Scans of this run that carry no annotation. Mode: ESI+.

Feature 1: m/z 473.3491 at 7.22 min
* ion 303.184: 100
* ion 223.049: 70
* ion 359.208: 51
* ion 167.022: 42
* ion 377.221: 36
* ion 322.225: 34
* ion 217.126: 31
* ion 285.175: 24
* ion 321.194: 18
* ion 112.028: 17

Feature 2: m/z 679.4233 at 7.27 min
* ion 303.184: 100
* ion 359.208: 40
* ion 184.072: 32
* ion 341.200: 23
* ion 285.171: 22
* ion 569.408: 18
* ion 321.194: 17
* ion 267.161: 13
* ion 304.188: 12
* ion 587.411: 10

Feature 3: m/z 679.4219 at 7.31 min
* ion 303.185: 100
* ion 359.208: 43
* ion 184.070: 40
* ion 569.406: 32
* ion 285.172: 24
* ion 321.193: 21
* ion 341.200: 20
* ion 304.190: 18
* ion 377.222: 17
* ion 377.176: 14

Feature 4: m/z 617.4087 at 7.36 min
* ion 315.163: 100
* ion 540.010: 64
* ion 333.170: 24
* ion 269.934: 21
* ion 334.169: 18
* ion 468.395: 18
* ion 282.090: 18
* ion 316.898: 17
* ion 452.496: 15
* ion 287.951: 14

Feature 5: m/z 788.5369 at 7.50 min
* ion 184.072: 100
* ion 603.532: 36
* ion 604.542: 11
* ion 605.550: 9
* ion 606.550: 6
* ion 601.516: 5
* ion 427.170: 5
* ion 341.309: 4
* ion 472.706: 3
* ion 350.261: 3

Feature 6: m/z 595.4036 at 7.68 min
* ion 335.189: 100
* ion 317.178: 75
* ion 336.192: 17
* ion 318.182: 16
* ion 319.179: 3
* ion 301.198: 3
* ion 353.201: 3
* ion 337.195: 2

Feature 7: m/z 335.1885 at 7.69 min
* ion 335.190: 100
* ion 317.180: 80
* ion 189.004: 31
* ion 140.984: 30
* ion 174.992: 20
* ion 185.012: 15
* ion 333.150: 15
* ion 331.134: 14
* ion 178.976: 13
* ion 318.180: 13

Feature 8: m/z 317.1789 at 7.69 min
* ion 317.177: 100
* ion 149.055: 40
* ion 257.107: 18
* ion 184.087: 15
* ion 110.984: 14
* ion 234.102: 13
* ion 199.064: 13
* ion 283.146: 13
* ion 296.126: 12
* ion 289.144: 11

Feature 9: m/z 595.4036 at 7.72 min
* ion 317.178: 100
* ion 335.189: 97
* ion 318.184: 21
* ion 336.193: 19
* ion 319.154: 6
* ion 353.198: 4
* ion 337.195: 4
* ion 337.161: 4
* ion 320.159: 4
* ion 339.177: 3

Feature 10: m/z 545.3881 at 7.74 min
* ion 335.189: 100
* ion 317.178: 74
* ion 336.193: 15
* ion 318.182: 11
* ion 353.226: 4
* ion 301.204: 4
* ion 333.185: 4
* ion 337.195: 3
* ion 353.193: 3
* ion 319.192: 2

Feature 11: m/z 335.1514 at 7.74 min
* ion 317.179: 100
* ion 318.182: 36
* ion 130.999: 17
* ion 203.023: 15
* ion 333.146: 15
* ion 140.984: 14
* ion 142.999: 13
* ion 150.063: 13
* ion 189.005: 12
* ion 174.988: 11

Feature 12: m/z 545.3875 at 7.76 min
* ion 335.190: 100
* ion 317.178: 68
* ion 318.179: 23
* ion 336.188: 16
* ion 359.204: 4
* ion 123.119: 3
* ion 184.071: 3
* ion 333.184: 3
* ion 137.031: 3
* ion 215.113: 3

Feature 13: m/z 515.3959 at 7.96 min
* ion 231.142: 100
* ion 223.050: 69
* ion 331.218: 67
* ion 350.255: 59
* ion 387.241: 49
* ion 350.758: 39
* ion 313.203: 35
* ion 405.251: 27
* ion 131.002: 18
* ion 167.022: 16

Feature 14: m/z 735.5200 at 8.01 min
* ion 735.525: 100
* ion 184.073: 25
* ion 331.215: 6
* ion 349.214: 5
* ion 313.210: 5
* ion 625.470: 5
* ion 125.003: 4
* ion 387.252: 4
* ion 343.198: 4
* ion 405.251: 3

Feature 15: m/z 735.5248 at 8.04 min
* ion 735.520: 100
* ion 184.073: 80
* ion 331.214: 27
* ion 313.273: 9
* ion 185.078: 9
* ion 402.158: 9
* ion 387.238: 7
* ion 625.463: 7
* ion 405.200: 6
* ion 403.228: 6

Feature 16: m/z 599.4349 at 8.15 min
* ion 337.205: 100
* ion 319.197: 24
* ion 355.215: 23
* ion 338.206: 18
* ion 320.193: 5
* ion 339.212: 4
* ion 356.221: 3

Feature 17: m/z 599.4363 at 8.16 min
* ion 337.204: 100
* ion 355.215: 25
* ion 319.193: 23
* ion 338.210: 11
* ion 339.207: 5
* ion 320.200: 3
* ion 337.265: 3
* ion 356.224: 2
* ion 337.157: 2
* ion 98.120: 2

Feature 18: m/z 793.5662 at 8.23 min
* ion 793.563: 100
* ion 184.073: 17
* ion 605.545: 15
* ion 606.548: 10
* ion 341.303: 3
* ion 653.550: 3
* ion 337.277: 3
* ion 87.103: 3
* ion 604.552: 3
* ion 603.534: 2

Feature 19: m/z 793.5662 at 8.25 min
* ion 793.566: 100
* ion 184.073: 45
* ion 605.548: 38
* ion 606.556: 14
* ion 341.301: 9
* ion 133.098: 8
* ion 607.560: 8
* ion 155.146: 7
* ion 604.527: 7
* ion 339.290: 7

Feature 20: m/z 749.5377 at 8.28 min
* ion 749.538: 100
* ion 184.072: 25
* ion 518.260: 4
* ion 533.594: 3
* ion 542.402: 3
* ion 365.103: 3
* ion 341.049: 3
* ion 389.310: 3
* ion 403.176: 3
* ion 184.106: 3

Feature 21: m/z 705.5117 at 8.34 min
* ion 705.510: 100
* ion 184.074: 92
* ion 197.972: 8
* ion 365.108: 8
* ion 450.307: 8
* ion 185.074: 8
* ion 204.087: 7
* ion 351.087: 7
* ion 240.850: 6
* ion 575.501: 6

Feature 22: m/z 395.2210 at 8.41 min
* ion 189.005: 100
* ion 174.990: 98
* ion 170.992: 44
* ion 176.987: 33
* ion 177.019: 32
* ion 161.010: 32
* ion 203.018: 31
* ion 177.003: 27
* ion 199.025: 26
* ion 156.979: 21

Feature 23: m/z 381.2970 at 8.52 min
* ion 189.005: 100
* ion 174.989: 83
* ion 185.011: 79
* ion 170.994: 68
* ion 199.026: 57
* ion 153.020: 40
* ion 195.066: 40
* ion 130.999: 38
* ion 149.011: 32
* ion 171.030: 31

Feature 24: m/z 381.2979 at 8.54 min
* ion 189.006: 100
* ion 185.010: 77
* ion 203.022: 55
* ion 174.989: 52
* ion 199.026: 50
* ion 170.995: 49
* ion 167.037: 36
* ion 181.055: 32
* ion 191.002: 30
* ion 140.986: 29

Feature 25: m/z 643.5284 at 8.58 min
* ion 643.532: 100
* ion 641.928: 22
* ion 184.072: 15
* ion 641.421: 11
* ion 137.010: 9
* ion 407.333: 8
* ion 353.767: 8
* ion 391.312: 8
* ion 365.107: 7
* ion 197.943: 6

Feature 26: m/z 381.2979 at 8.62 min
* ion 189.005: 100
* ion 185.010: 47
* ion 381.295: 40
* ion 174.993: 40
* ion 199.025: 35
* ion 191.000: 34
* ion 170.998: 33
* ion 143.001: 30
* ion 140.983: 29
* ion 203.024: 29

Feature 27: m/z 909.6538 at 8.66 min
* ion 909.652: 100
* ion 305.981: 10
* ion 907.631: 10
* ion 283.028: 5
* ion 155.096: 4
* ion 678.240: 4
* ion 647.540: 4
* ion 184.077: 4
* ion 256.992: 4
* ion 120.970: 3

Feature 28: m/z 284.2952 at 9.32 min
* ion 284.291: 100
* ion 266.284: 32
* ion 228.893: 18
* ion 215.888: 16
* ion 238.884: 13
* ion 246.916: 12
* ion 192.873: 11
* ion 176.859: 10
* ion 220.871: 9
* ion 202.863: 9

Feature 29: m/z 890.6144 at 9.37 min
* ion 603.537: 100
* ion 604.535: 29
* ion 234.050: 20
* ion 837.588: 8
* ion 605.556: 7
* ion 836.577: 4
* ion 629.546: 4
* ion 628.534: 4
* ion 177.128: 4
* ion 95.086: 3

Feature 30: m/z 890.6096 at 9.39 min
* ion 603.537: 100
* ion 604.544: 56
* ion 234.053: 43
* ion 184.075: 19
* ion 605.546: 12
* ion 836.596: 8
* ion 172.100: 6
* ion 266.254: 6
* ion 574.347: 5
* ion 193.163: 5

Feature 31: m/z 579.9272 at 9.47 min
* ion 173.155: 100
* ion 116.116: 83
* ion 487.318: 83
* ion 282.281: 81
* ion 115.113: 70
* ion 312.342: 60
* ion 368.365: 57
* ion 349.271: 51
* ion 371.228: 49
* ion 299.314: 49

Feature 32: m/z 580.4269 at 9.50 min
* ion 184.073: 100
* ion 175.137: 97
* ion 387.276: 94
* ion 231.201: 84
* ion 372.242: 83
* ion 429.280: 83
* ion 448.301: 83
* ion 273.171: 83
* ion 293.970: 83
* ion 113.060: 79

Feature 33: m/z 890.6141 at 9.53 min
* ion 603.536: 100
* ion 604.539: 44
* ion 234.052: 39
* ion 836.584: 9
* ion 288.081: 6
* ion 605.548: 6
* ion 235.056: 5
* ion 837.580: 4
* ion 190.110: 4
* ion 252.062: 3

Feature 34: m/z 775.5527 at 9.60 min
* ion 184.072: 100
* ion 117.090: 14
* ion 387.287: 14
* ion 503.318: 12
* ion 233.172: 11
* ion 291.214: 11
* ion 632.560: 10
* ion 389.254: 9
* ion 622.422: 9
* ion 631.562: 9

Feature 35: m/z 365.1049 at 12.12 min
* ion 365.100: 100
* ion 218.866: 15
* ion 184.890: 13
* ion 195.064: 6
* ion 199.039: 6
* ion 130.998: 6
* ion 211.033: 6
* ion 363.307: 6
* ion 200.867: 6
* ion 239.914: 6

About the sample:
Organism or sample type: Homo sapiens
Instrument: maXis
Study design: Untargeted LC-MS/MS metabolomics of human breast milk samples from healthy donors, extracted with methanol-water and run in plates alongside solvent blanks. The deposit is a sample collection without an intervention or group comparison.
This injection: material: breast milk; clinical group: healthy; method: positive ESI, C18 RP-UPLC, maXis Impact, 10 uL injection; extract: methanol-water (4:1)
Accession: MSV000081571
